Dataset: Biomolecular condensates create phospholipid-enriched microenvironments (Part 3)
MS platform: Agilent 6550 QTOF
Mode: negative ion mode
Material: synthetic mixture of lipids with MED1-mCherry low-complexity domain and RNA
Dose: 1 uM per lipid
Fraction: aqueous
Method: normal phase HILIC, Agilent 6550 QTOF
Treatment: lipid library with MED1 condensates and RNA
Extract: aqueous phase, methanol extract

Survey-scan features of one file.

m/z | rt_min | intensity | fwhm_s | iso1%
107.018 | 25.89 | 4.7e3 | 21 | -
665.093 | 25.89 | 4.2e3 | 12 | -
701.090 | 25.89 | 3.9e3 | 12 | -
144.033 | 25.89 | 3.9e3 | 8 | -
280.040 | 25.89 | 3.8e3 | 11 | -
229.081 | 25.89 | 3.6e3 | 6 | -
164.041 | 25.90 | 1.2e4 | 95 | -
191.035 | 25.90 | 1.0e4 | 13 | -
172.030 | 25.90 | 6.3e3 | 35 | -
147.009 | 25.90 | 5.2e3 | 16 | -
205.030 | 25.90 | 4.0e3 | 10 | -
278.035 | 25.90 | 4.0e3 | 6 | -
133.032 | 25.90 | 3.3e3 | 8 | -
214.050 | 25.90 | 2.8e3 | 7 | -
127.002 | 25.92 | 8.3e3 | 48 | -
303.056 | 25.92 | 4.4e3 | 15 | -
212.075 | 25.92 | 3.1e3 | 10 | -
145.043 | 25.93 | 1.1e4 | 16 | -
101.024 | 25.93 | 5.6e3 | 19 | -
245.081 | 25.93 | 3.9e3 | 9 | -
205.050 | 25.93 | 3.9e3 | 12 | -
470.982 | 25.93 | 3.5e3 | 8 | -
703.048 | 25.93 | 3.2e3 | 7 | -
233.078 | 25.95 | 2.4e4 | 6 | -
717.064 | 25.95 | 4.1e3 | 10 | -
204.033 | 25.95 | 3.6e3 | 9 | -
755.020 | 25.95 | 3.5e3 | 6 | -
196.985 | 25.95 | 3.0e3 | 11 | -
42.002 | 25.97 | 1.7e4 | 129 | -
151.037 | 25.97 | 7.9e3 | 8 | -
178.018 | 25.97 | 5.3e3 | 11 | -
443.189 | 25.97 | 3.3e3 | 9 | -
413.197 | 25.98 | 4.9e3 | 7 | -
719.024 | 25.98 | 4.1e3 | 8 | -
484.202 | 25.98 | 3.8e3 | 10 | -
419.035 | 25.98 | 3.5e3 | 6 | -
284.158 | 25.98 | 3.2e3 | 10 | -
756.977 | 25.98 | 3.0e3 | 5 | -
436.979 | 26.00 | 8.8e3 | 13 | -
213.113 | 26.00 | 7.2e3 | 17 | -
226.146 | 26.00 | 6.2e3 | 22 | -
313.164 | 26.00 | 5.2e3 | 20 | -
177.092 | 26.00 | 4.9e3 | 8 | -
770.995 | 26.00 | 4.7e3 | 6 | -
169.087 | 26.00 | 4.1e3 | 15 | -
202.032 | 26.00 | 3.9e3 | 6 | -
438.980 | 26.00 | 3.9e3 | 5 | -
308.159 | 26.00 | 3.7e3 | 9 | -
201.113 | 26.00 | 3.1e3 | 7 | -
219.103 | 26.02 | 2.0e4 | 7 | 22
369.192 | 26.02 | 1.8e4 | 15 | 21
325.166 | 26.02 | 1.6e4 | 135 | -
194.090 | 26.02 | 1.5e4 | 183 | -
265.180 | 26.02 | 1.5e4 | 152 | -
167.071 | 26.02 | 1.4e4 | 88 | -
395.243 | 26.02 | 1.4e4 | 9 | -
281.155 | 26.02 | 1.4e4 | 16 | -
339.181 | 26.02 | 1.3e4 | 72 | -
297.170 | 26.02 | 1.2e4 | 97 | -
235.096 | 26.02 | 1.2e4 | 60 | -
142.975 | 26.02 | 1.2e4 | 4 | -
340.003 | 26.02 | 1.2e4 | 8 | -
279.160 | 26.02 | 1.2e4 | 85 | -
263.164 | 26.02 | 1.2e4 | 7 | -
367.177 | 26.02 | 1.1e4 | 16 | -
228.134 | 26.02 | 1.1e4 | 5 | -
235.133 | 26.02 | 1.1e4 | 65 | -
238.996 | 26.02 | 9.8e3 | 10 | -
254.147 | 26.02 | 9.5e3 | 17 | -
249.114 | 26.02 | 8.7e3 | 21 | -
209.082 | 26.02 | 8.4e3 | 51 | -
198.041 | 26.02 | 8.4e3 | 9 | -
283.118 | 26.02 | 8.2e3 | 25 | -
299.149 | 26.02 | 8.1e3 | 14 | -
351.180 | 26.02 | 7.7e3 | 19 | -
145.096 | 26.02 | 7.4e3 | 5 | -
341.196 | 26.02 | 6.8e3 | 26 | -
266.111 | 26.02 | 6.2e3 | 11 | -
138.020 | 26.02 | 6.1e3 | 29 | -
282.106 | 26.02 | 5.7e3 | 22 | -
213.076 | 26.02 | 5.2e3 | 17 | -
280.161 | 26.02 | 4.8e3 | 18 | -
440.993 | 26.02 | 4.3e3 | 21 | -
416.022 | 26.02 | 4.1e3 | 13 | -
221.118 | 26.02 | 3.7e3 | 8 | -
381.011 | 26.03 | 2.7e4 | 5 | -
404.951 | 26.03 | 1.8e4 | 5 | -
352.945 | 26.03 | 1.7e4 | 4 | -
252.133 | 26.03 | 1.6e4 | 157 | -
229.012 | 26.03 | 1.6e4 | 5 | -
237.147 | 26.03 | 1.5e4 | 157 | -
418.032 | 26.03 | 1.5e4 | 10 | -
179.071 | 26.03 | 1.4e4 | 149 | -
254.969 | 26.03 | 1.4e4 | 4 | -
407.151 | 26.03 | 1.4e4 | 4 | -
655.420 | 26.03 | 1.3e4 | 11 | 43
283.059 | 26.03 | 1.2e4 | 6 | -
151.076 | 26.03 | 1.1e4 | 108 | -
155.071 | 26.03 | 9.9e3 | 89 | -
345.053 | 26.03 | 9.7e3 | 9 | -
